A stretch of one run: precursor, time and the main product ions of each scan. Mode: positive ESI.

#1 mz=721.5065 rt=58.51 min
                   mz    Relative intensity
-------------------------------------------
             184.1313                   100
             185.0365                    10
             579.7604                    35
             580.6813                    84
             702.8304                     1

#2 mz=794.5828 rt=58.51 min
                   mz    Relative intensity
-------------------------------------------
             184.0909                   100
             508.6764                     3
             526.5001                    19
             607.7930                     1
             653.7174                    75
             654.6142                     2
             663.7026                     4
             735.5968                    13
             751.7993                     3
             776.7570                     1

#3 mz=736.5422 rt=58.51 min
                   mz    Relative intensity
-------------------------------------------
             184.0733                   100
             185.0771                    24
             186.0776                    11
             294.3154                    25
             295.3192                    22
             296.3230                     5
             495.2661                     4
             551.3321                     9
             607.3881                    10
             663.4525                     2

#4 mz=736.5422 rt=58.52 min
                   mz    Relative intensity
-------------------------------------------
             184.1675                    48
             185.1901                    12
             186.1291                     3
             607.6634                     9
             611.8200                     2
             663.6013                   100
             664.3961                     6
             692.5453                     2
             701.8096                     2
             719.7965                     2

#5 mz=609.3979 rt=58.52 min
                   mz    Relative intensity
-------------------------------------------
             384.1436                     6
             385.1479                     4
             439.2038                     4
             440.2069                    24
             441.2092                    31
             495.2703                     5
             496.2688                    49
             497.2717                   100
             552.3342                     4
             553.3343                    19

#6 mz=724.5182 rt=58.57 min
                   mz    Relative intensity
-------------------------------------------
             184.1135                    13
             185.1604                     7
             311.3640                    18
             364.3884                    29
             599.8081                     8
             600.7412                     7
             664.5803                    43
             665.6133                    62
             681.7255                   100
             706.7650                    16

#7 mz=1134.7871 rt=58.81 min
                   mz    Relative intensity
-------------------------------------------
             434.4436                    38
             506.4340                    45
             514.2697                    29
             537.2446                    24
             649.0409                    49
             819.7710                    34
             829.0516                    24
             834.3011                    39
            1075.0072                    47
            1117.2170                   100

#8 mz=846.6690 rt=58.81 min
                   mz    Relative intensity
-------------------------------------------
             184.0584                    91
             283.3065                    32
             591.7621                    18
             661.7908                    91
             663.6087                    29
             705.8218                    65
             786.8970                    21
             787.7723                    90
             788.7646                   100
             828.8367                    33

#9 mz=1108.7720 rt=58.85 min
                   mz    Relative intensity
-------------------------------------------
             523.8490                    59
             532.8062                   100
             541.6234                    44
             622.9001                    80
             755.6011                    37
             826.9282                    84
             937.4730                    37
            1046.9454                    65
            1050.8621                    65
            1091.2242                    67

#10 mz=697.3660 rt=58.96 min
                   mz    Relative intensity
-------------------------------------------
             209.2474                     1
             305.3552                    16
             323.3557                   100
             340.0838                    27
             678.5989                     4
             680.3028                    78
             681.3404                     1

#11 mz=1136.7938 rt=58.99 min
                   mz    Relative intensity
-------------------------------------------
             311.3145                    52
             498.5630                    71
             512.5737                    49
             554.5598                    45
             835.2037                    29
            1004.9851                    50
            1049.0674                    35
            1059.9319                    29
            1109.0740                    35
            1119.2155                   100

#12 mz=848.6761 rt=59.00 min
                   mz    Relative intensity
-------------------------------------------
             184.0749                    45
             605.6271                     5
             663.8768                     4
             665.7444                    10
             707.8146                   100
             788.7830                     5
             789.7618                    53
             790.7932                    22
             830.9031                    18
             831.8212                     7

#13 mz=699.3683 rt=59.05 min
                   mz    Relative intensity
-------------------------------------------
             323.3980                    61
             324.3995                    30
             340.1835                    13
             341.1823                     7
             342.1957                    15
             568.7211                     7
             638.8235                     2
             680.4311                     4
             681.5793                    31
             682.5338                   100

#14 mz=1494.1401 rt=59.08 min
                   mz    Relative intensity
-------------------------------------------
             605.7316                    76
             606.7314                   100
             607.7314                    53
             732.7661                     2
             746.7725                    45
             747.7727                    60
             748.7477                    34
             760.8534                     2
             762.8870                     2
             788.8798                     2

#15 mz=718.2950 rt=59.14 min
                   mz    Relative intensity
-------------------------------------------
             184.0791                    43
             339.3647                    21
             340.3586                    25
             378.3566                   100
             379.3686                    98
             380.3683                    13
             392.3785                    11
             393.3708                    10
             577.6782                    60
             699.7423                    34

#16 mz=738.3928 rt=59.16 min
                   mz    Relative intensity
-------------------------------------------
             361.4218                    16
             378.3788                    65
             482.5861                    10
             558.6948                    21
             597.7493                     9
             614.7934                     8
             663.7000                    11
             695.7179                   100
             720.0477                     9
             720.7882                    18

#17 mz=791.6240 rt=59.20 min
                   mz    Relative intensity
-------------------------------------------
             124.9998                     3
             184.0732                   100
             185.0768                    32
             186.0775                    22
             187.0811                     3
             262.2525                     5
             263.2560                     3
             264.2682                     5
             265.2715                     3

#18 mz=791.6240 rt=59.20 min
                   mz    Relative intensity
-------------------------------------------
             184.1135                   100
             185.1054                    42
             186.0872                    26
             187.0980                     6
             262.3270                     9
             610.7404                    14
             611.7712                    49
             613.7705                     5
             628.8738                     5
             629.8714                    15

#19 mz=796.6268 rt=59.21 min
                   mz    Relative intensity
-------------------------------------------
             184.0954                    64
             184.8642                     2
             613.7737                     1
             655.7581                   100
             656.4498                     3
             737.7345                    10

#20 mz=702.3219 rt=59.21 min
                   mz    Relative intensity
-------------------------------------------
              95.0855                     5
             121.1011                     4
             135.1167                     4
             265.2530                     3
             266.2839                     8
             311.2581                     9
             313.2736                    11
             339.2893                   100
             364.2607                    14
             702.3231                     7

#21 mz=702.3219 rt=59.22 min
                   mz    Relative intensity
-------------------------------------------
             311.2600                     2
             313.3412                     2
             339.2947                    23
             364.3216                   100
             390.3233                    10
             392.3416                     9
             584.7296                     5
             683.8895                     6
             684.7009                    22
             685.6826                     2

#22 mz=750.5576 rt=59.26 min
                   mz    Relative intensity
-------------------------------------------
              93.0701                     3
              95.0855                     4
             184.0733                   100
             185.0771                    27
             186.0775                    18
             359.2565                     8
             361.2743                     7
             387.2892                    20
             607.5515                     5
             609.5679                    13

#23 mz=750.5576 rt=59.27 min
                   mz    Relative intensity
-------------------------------------------
             184.0633                    33
             364.3581                    42
             390.3958                    56
             392.4195                    35
             607.8036                    38
             608.7961                    33
             609.7335                   100
             663.6089                    13
             707.7045                    17
             732.7800                    29

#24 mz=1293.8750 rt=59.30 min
                   mz    Relative intensity
-------------------------------------------
             526.4569                    21
             587.0499                    40
             604.7718                    49
             682.5987                    33
             766.8181                    21
             928.8669                    28
             981.0835                    21
            1009.9520                    27
            1091.1171                   100
            1218.0331                    24

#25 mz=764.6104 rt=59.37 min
                   mz    Relative intensity
-------------------------------------------
             125.0000                     2
             184.0734                   100
             185.0771                    24
             186.0778                    10
             250.2531                     2
             262.2531                    16
             264.2687                     1
             280.2636                     2
             764.6095                     2

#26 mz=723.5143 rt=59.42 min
                   mz    Relative intensity
-------------------------------------------
             123.1166                     4
             146.9816                    13
             184.0731                   100
             185.0768                    30
             186.0774                    20
             302.9456                     2
             552.3291                     3
             611.4204                     7
             667.4881                     5

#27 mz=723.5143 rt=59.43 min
                   mz    Relative intensity
-------------------------------------------
             184.1023                    75
             185.0475                    22
             186.0851                    14
             599.6973                    42
             663.5747                    67
             664.6316                   100
             667.7307                    20
             704.7533                    18
             705.7078                    61
             706.7323                    32

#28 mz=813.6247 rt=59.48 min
                   mz    Relative intensity
-------------------------------------------
             184.0647                   100
             185.0269                    19
             208.0650                     4
             606.7125                     5
             628.7733                    31
             630.7526                     7
             726.7504                     5
             753.7407                    11
             754.7091                    43
             795.9265                    15

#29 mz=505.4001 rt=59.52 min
                   mz    Relative intensity
-------------------------------------------
             193.1982                     7
             211.1695                     5
             281.2388                     9
             283.1158                    12
             323.3437                     5
             417.4343                     7
             447.4788                    11
             459.5281                     5
             487.5839                   100
             488.6643                    15

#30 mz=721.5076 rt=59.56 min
                   mz    Relative intensity
-------------------------------------------
             184.0740                   100
             185.0345                    25
             186.0654                     6
             371.1297                    19
             581.7152                     9
             598.6498                     5
             607.5471                     5
             663.5580                    73
             704.7667                     9
             705.7065                    19

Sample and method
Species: Homo sapiens
MS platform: LTQ Orbitrap Velos
Material: primary lung fibroblasts
Method: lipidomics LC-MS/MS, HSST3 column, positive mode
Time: 48 h
Treatment: icMERS-CoV infection
Study: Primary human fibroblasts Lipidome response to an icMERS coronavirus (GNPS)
